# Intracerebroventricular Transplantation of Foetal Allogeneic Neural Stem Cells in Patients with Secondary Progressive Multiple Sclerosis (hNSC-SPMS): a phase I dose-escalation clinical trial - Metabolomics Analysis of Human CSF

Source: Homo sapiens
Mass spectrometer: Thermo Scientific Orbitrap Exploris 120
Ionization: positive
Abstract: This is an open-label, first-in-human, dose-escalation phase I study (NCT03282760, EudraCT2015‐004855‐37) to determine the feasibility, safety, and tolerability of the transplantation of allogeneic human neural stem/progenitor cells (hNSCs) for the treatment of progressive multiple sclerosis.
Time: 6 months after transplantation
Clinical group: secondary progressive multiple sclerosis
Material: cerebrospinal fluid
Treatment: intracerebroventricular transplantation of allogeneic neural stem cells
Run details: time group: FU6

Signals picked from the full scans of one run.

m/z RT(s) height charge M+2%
133.975 241 6.2e4 - -
98.016 241 5.7e4 - -
138.480 241 5.5e4 - -
117.025 241 3.9e4 - -
82.022 241 3.8e4 - -
112.520 242 2.2e5 - -
835.794 242 1.1e5 - -
954.976 242 4.9e4 - -
248.059 242 4.9e4 - -
100.112 242 4.1e4 - -
305.899 242 3.9e4 - -
96.515 242 3.8e4 - -
159.006 242 3.7e4 - -
954.049 242 5.7e4 - -
296.538 242 4.8e4 - -
131.930 242 4.7e4 - -
102.553 242 4.5e4 - -
890.446 242 4.4e4 - -
224.992 242 4.2e4 - -
157.974 242 3.7e4 - -
93.004 243 1.7e5 - -
101.012 243 7.6e4 - -
390.111 243 5.9e4 - -
271.917 243 3.9e4 - -
91.009 243 4.8e4 - -
340.285 243 4.6e4 - -
114.558 243 4.0e4 - -
113.528 243 4.3e4 - -
707.170 243 3.9e4 - -
304.892 243 5.6e4 - -
170.081 243 3.7e4 - -
172.991 243 3.6e4 - -
102.010 244 1.2e5 - -
158.165 244 4.6e4 - -
742.197 244 4.0e4 - -
636.148 244 3.9e4 - -
576.106 244 3.9e4 - -
201.984 245 4.4e4 - -
98.016 245 3.9e4 - -
115.964 245 2.8e5 - -
670.176 245 3.6e4 - -
147.971 245 4.4e4 - -
104.031 245 3.9e4 - -
102.553 246 4.2e4 - -
112.520 247 1.3e5 - -
333.047 247 4.4e4 - -
342.308 247 3.7e4 - -
83.086 247 4.3e4 - -
197.992 247 5.0e4 - -
74.032 248 3.6e4 - -
294.863 248 3.6e4 - -
101.108 248 3.8e4 - -
200.991 249 4.0e4 - -
173.989 249 6.4e4 - -
101.012 249 4.3e4 - -
189.980 250 4.9e4 - -
172.996 250 4.0e4 - -
217.998 250 4.1e4 - -
249.957 251 4.0e4 - -
112.520 252 1.0e5 - -
187.959 252 4.0e4 - -
112.021 252 3.9e4 - -
112.520 254 1.1e5 - -
172.996 254 3.6e4 - -
83.039 254 5.1e4 - -
183.988 254 4.7e4 - -
112.520 256 8.0e4 - -
156.042 256 4.8e4 - -
112.520 258 8.9e4 - -
311.222 258 3.7e4 - -
162.998 258 6.0e4 - -
187.959 258 3.6e4 - -
157.989 258 8.3e4 - -
181.996 260 4.1e4 - -
183.988 260 3.6e4 - -
116.962 261 5.6e4 - -
112.520 264 7.0e4 - -
100.029 268 3.8e4 - -
99.014 269 2.8e5 - -
100.513 269 3.8e4 - -
112.520 270 6.4e4 - -
110.522 276 1.1e5 - -
252.886 278 3.8e4 - -
90.008 280 1.4e5 - -
99.014 281 2.2e5 - -
110.522 281 7.8e4 - -
112.520 281 3.7e4 - -
90.008 283 1.0e5 - -
110.522 284 6.7e4 - -
109.515 285 5.1e4 - -
99.014 286 2.2e5 - -
99.014 289 1.9e5 - -
110.522 291 5.8e4 - -
92.522 291 3.7e4 - -
99.014 291 1.7e5 - -
90.008 292 9.5e4 - -
112.520 293 3.8e4 - -
174.957 295 4.0e4 - -
174.953 295 3.8e4 - -
99.014 296 1.9e5 - -
